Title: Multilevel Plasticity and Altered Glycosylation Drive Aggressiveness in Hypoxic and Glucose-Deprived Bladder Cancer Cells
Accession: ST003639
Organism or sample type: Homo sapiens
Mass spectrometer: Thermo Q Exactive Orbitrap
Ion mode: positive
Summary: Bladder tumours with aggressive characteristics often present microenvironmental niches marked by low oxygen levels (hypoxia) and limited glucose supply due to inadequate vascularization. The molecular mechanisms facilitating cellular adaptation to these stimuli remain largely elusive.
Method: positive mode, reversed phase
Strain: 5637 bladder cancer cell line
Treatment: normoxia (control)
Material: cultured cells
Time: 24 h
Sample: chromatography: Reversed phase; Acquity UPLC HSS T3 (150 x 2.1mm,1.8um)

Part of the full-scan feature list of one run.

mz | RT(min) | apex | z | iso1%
416.8498 | 6.42 | 5.8e4 | - | -
301.1044 | 6.44 | 1.2e5 | - | -
166.0645 | 6.44 | 7.1e4 | - | -
393.7403 | 6.44 | 6.9e4 | - | -
186.9812 | 6.44 | 6.8e4 | - | -
149.0598 | 6.46 | 6.3e4 | - | -
98.5157 | 6.48 | 1.0e5 | - | -
163.9907 | 6.48 | 8.5e4 | - | -
102.9707 | 6.48 | 7.0e4 | - | -
761.5856 | 6.48 | 6.0e4 | - | -
113.9599 | 6.50 | 8.1e4 | - | -
101.0795 | 6.50 | 7.6e4 | - | -
90.0090 | 6.52 | 2.3e5 | - | -
136.0162 | 6.52 | 2.2e5 | - | -
136.0388 | 6.52 | 9.5e4 | - | -
102.0069 | 6.52 | 8.5e4 | - | -
114.0593 | 6.52 | 7.4e4 | - | -
74.5313 | 6.52 | 7.1e4 | - | -
98.0718 | 6.52 | 7.1e4 | - | -
140.4882 | 6.52 | 6.5e4 | - | -
140.1150 | 6.52 | 5.9e4 | - | -
125.9905 | 6.54 | 1.4e5 | - | -
211.1329 | 6.54 | 7.7e4 | - | -
232.9282 | 6.54 | 5.3e4 | - | -
99.0142 | 6.56 | 2.8e5 | - | -
357.3475 | 6.56 | 1.4e5 | - | -
148.9771 | 6.56 | 1.2e5 | - | -
89.5104 | 6.56 | 7.7e4 | - | -
211.1692 | 6.56 | 6.0e4 | - | -
468.3086 | 6.59 | 2.7e5 | - | -
108.0009 | 6.59 | 9.1e4 | - | -
192.9764 | 6.59 | 6.8e4 | - | -
166.9551 | 6.59 | 6.7e4 | - | -
99.0446 | 6.59 | 5.8e4 | - | -
235.0688 | 6.61 | 1.9e5 | - | -
94.5474 | 6.61 | 1.8e5 | - | -
418.3889 | 6.61 | 1.3e5 | - | -
255.5820 | 6.61 | 1.3e5 | - | -
306.2426 | 6.61 | 1.3e5 | - | -
446.2535 | 6.61 | 1.1e5 | - | -
499.1639 | 6.61 | 1.1e5 | - | -
206.1904 | 6.61 | 1.1e5 | - | -
91.0251 | 6.61 | 6.0e4 | - | -
238.1114 | 6.63 | 3.6e5 | - | -
263.1604 | 6.63 | 2.9e5 | - | -
254.0838 | 6.63 | 2.3e5 | - | -
286.3103 | 6.63 | 2.1e5 | - | -
384.0415 | 6.63 | 2.0e5 | - | -
174.0919 | 6.63 | 1.3e5 | - | -
368.0697 | 6.63 | 1.3e5 | - | -
293.1150 | 6.63 | 1.2e5 | - | -
425.0678 | 6.63 | 1.2e5 | - | -
110.0235 | 6.65 | 2.2e5 | - | -
346.3315 | 6.65 | 1.2e5 | - | -
143.1259 | 6.65 | 1.2e5 | - | -
537.1656 | 6.65 | 1.0e5 | - | -
117.9598 | 6.65 | 8.2e4 | - | -
177.0911 | 6.65 | 7.6e4 | - | -
216.1747 | 6.65 | 7.2e4 | - | -
181.1587 | 6.65 | 6.7e4 | - | -
111.5412 | 6.67 | 1.0e5 | - | -
272.9197 | 6.67 | 6.7e4 | - | -
136.0639 | 6.69 | 2.3e5 | - | -
472.3420 | 6.69 | 1.8e5 | - | -
168.1244 | 6.69 | 1.1e5 | - | -
90.0749 | 6.69 | 9.3e4 | - | -
134.0966 | 6.69 | 9.1e4 | - | -
240.1804 | 6.69 | 8.8e4 | - | -
183.1380 | 6.69 | 7.3e4 | - | -
149.0719 | 6.69 | 6.6e4 | - | -
167.0701 | 6.69 | 6.5e4 | - | -
190.1225 | 6.69 | 6.4e4 | - | -
79.0188 | 6.71 | 7.2e4 | - | -
186.1853 | 6.73 | 3.5e5 | - | -
424.3419 | 6.73 | 3.4e5 | 1 | 28
90.0090 | 6.73 | 2.0e5 | - | -
241.0682 | 6.73 | 6.2e4 | - | -
153.0545 | 6.73 | 5.3e4 | - | -
129.1275 | 6.76 | 9.6e4 | - | -
164.1264 | 6.76 | 8.4e4 | - | -
208.0394 | 6.78 | 2.6e5 | - | -
198.1853 | 6.78 | 1.2e5 | - | -
328.3208 | 6.78 | 1.0e5 | - | -
183.1745 | 6.78 | 6.0e4 | - | -
302.9138 | 6.78 | 5.9e4 | - | -
356.3521 | 6.80 | 2.9e5 | - | -
103.0324 | 6.80 | 1.0e5 | - | -
340.3209 | 6.80 | 9.6e4 | - | -
260.9243 | 6.80 | 7.5e4 | - | -
417.8463 | 6.80 | 5.9e4 | - | -
115.9644 | 6.82 | 2.0e5 | - | -
412.3419 | 6.82 | 1.6e5 | - | -
136.0384 | 6.82 | 1.2e5 | - | -
400.2703 | 6.82 | 8.7e4 | - | -
162.0995 | 6.82 | 6.3e4 | - | -
223.1691 | 6.82 | 5.8e4 | - | -
179.1431 | 6.84 | 6.1e4 | - | -
125.9913 | 6.84 | 5.9e4 | - | -
140.9513 | 6.84 | 5.6e4 | - | -
401.8741 | 6.86 | 7.5e4 | - | -
206.1176 | 6.86 | 6.8e4 | - | -
263.1675 | 6.88 | 1.2e5 | - | -
113.9683 | 6.88 | 1.2e5 | - | -
357.3558 | 6.88 | 8.2e4 | - | -
498.4597 | 6.88 | 6.4e4 | - | -
175.1118 | 6.88 | 5.7e4 | - | -
125.9817 | 6.88 | 5.6e4 | - | -
474.3577 | 6.91 | 2.7e5 | 1 | 26
90.0090 | 6.91 | 1.3e5 | - | -
257.0993 | 6.91 | 1.2e5 | - | -
186.9811 | 6.91 | 8.3e4 | - | -
225.1849 | 6.91 | 6.3e4 | - | -
400.3785 | 6.91 | 5.9e4 | - | -
205.1588 | 6.93 | 9.5e4 | - | -
189.1103 | 6.93 | 7.0e4 | - | -
114.0957 | 6.93 | 6.0e4 | - | -
175.0814 | 6.93 | 5.6e4 | - | -
239.9665 | 6.95 | 2.5e5 | - | -
266.6390 | 6.95 | 1.4e5 | - | -
213.1849 | 6.95 | 7.3e4 | - | -
191.1794 | 6.97 | 1.1e5 | - | -
105.0339 | 6.97 | 1.0e5 | - | -
219.1128 | 6.97 | 1.0e5 | - | -
244.2270 | 6.97 | 8.2e4 | - | -
192.9764 | 6.97 | 6.5e4 | - | -
168.1383 | 6.97 | 5.1e4 | - | -
136.0174 | 6.99 | 2.2e5 | - | -
154.9850 | 6.99 | 9.6e4 | - | -
196.0040 | 6.99 | 7.8e4 | - | -
97.5343 | 6.99 | 7.3e4 | - | -
324.2168 | 6.99 | 7.0e4 | - | -
166.0645 | 6.99 | 6.7e4 | - | -
114.0876 | 6.99 | 6.5e4 | - | -
450.3576 | 7.03 | 2.1e5 | - | -
281.1650 | 7.03 | 8.1e4 | - | -
186.2218 | 7.03 | 5.9e4 | - | -
183.1380 | 7.03 | 5.8e4 | - | -
135.9787 | 7.06 | 2.2e5 | - | -
156.9840 | 7.06 | 1.3e5 | - | -
393.7403 | 7.06 | 1.0e5 | - | -
109.9897 | 7.06 | 6.5e4 | - | -
247.5961 | 7.06 | 6.2e4 | - | -
447.3468 | 7.06 | 5.8e4 | - | -
494.3239 | 7.08 | 3.1e5 | 1 | 26
141.9833 | 7.08 | 1.7e5 | - | -
114.0591 | 7.08 | 6.9e4 | - | -
102.0309 | 7.08 | 6.0e4 | - | -
154.9669 | 7.08 | 5.8e4 | - | -
371.7661 | 7.10 | 1.1e5 | - | -
274.6250 | 7.10 | 8.2e4 | - | -
115.9578 | 7.10 | 7.3e4 | - | -
90.0090 | 7.12 | 1.2e5 | - | -
231.1592 | 7.12 | 8.8e4 | - | -
127.9825 | 7.12 | 6.4e4 | - | -
153.0546 | 7.12 | 5.9e4 | - | -
112.0066 | 7.12 | 5.5e4 | - | -
311.9459 | 7.14 | 2.6e5 | - | -
126.0055 | 7.14 | 9.4e4 | - | -
199.9988 | 7.14 | 8.5e4 | - | -
114.1242 | 7.14 | 7.8e4 | - | -
167.0703 | 7.14 | 7.3e4 | - | -
192.0619 | 7.14 | 7.1e4 | - | -
109.0845 | 7.14 | 6.8e4 | - | -
80.0253 | 7.14 | 6.6e4 | - | -
149.0718 | 7.14 | 6.5e4 | - | -
143.0491 | 7.14 | 5.8e4 | - | -
137.9985 | 7.16 | 2.6e5 | - | -
195.0199 | 7.16 | 8.7e4 | - | -
400.7730 | 7.16 | 8.5e4 | - | -
116.0531 | 7.16 | 7.2e4 | - | -
166.9551 | 7.16 | 5.4e4 | - | -
156.9908 | 7.18 | 2.4e5 | - | -
315.1221 | 7.18 | 2.1e5 | - | -
135.0442 | 7.18 | 1.8e5 | - | -
184.9857 | 7.18 | 1.8e5 | - | -
321.1306 | 7.18 | 1.5e5 | - | -
332.1490 | 7.18 | 1.4e5 | - | -
353.0783 | 7.18 | 9.5e4 | - | -
165.0510 | 7.18 | 8.3e4 | - | -
118.0473 | 7.18 | 8.0e4 | - | -
154.9776 | 7.18 | 5.2e4 | - | -
145.9854 | 7.18 | 5.1e4 | - | -
371.2644 | 7.21 | 1.8e5 | - | -
111.0099 | 7.21 | 6.3e4 | - | -
168.0103 | 7.21 | 5.5e4 | - | -
172.1525 | 7.21 | 4.9e4 | - | -
221.1900 | 7.23 | 6.7e4 | - | -
136.0643 | 7.25 | 2.2e5 | - | -
154.9965 | 7.25 | 1.1e5 | - | -
148.9762 | 7.25 | 8.5e4 | - | -
247.2056 | 7.25 | 5.6e4 | - | -
79.0188 | 7.27 | 6.3e4 | - | -
331.2476 | 7.29 | 1.6e5 | - | -
371.2401 | 7.29 | 1.6e5 | - | -
90.0090 | 7.29 | 1.1e5 | - | -
142.9615 | 7.29 | 7.4e4 | - | -
176.1351 | 7.29 | 6.0e4 | - | -
206.1176 | 7.29 | 5.9e4 | - | -
201.1638 | 7.31 | 3.6e5 | - | -
136.0161 | 7.31 | 2.3e5 | - | -
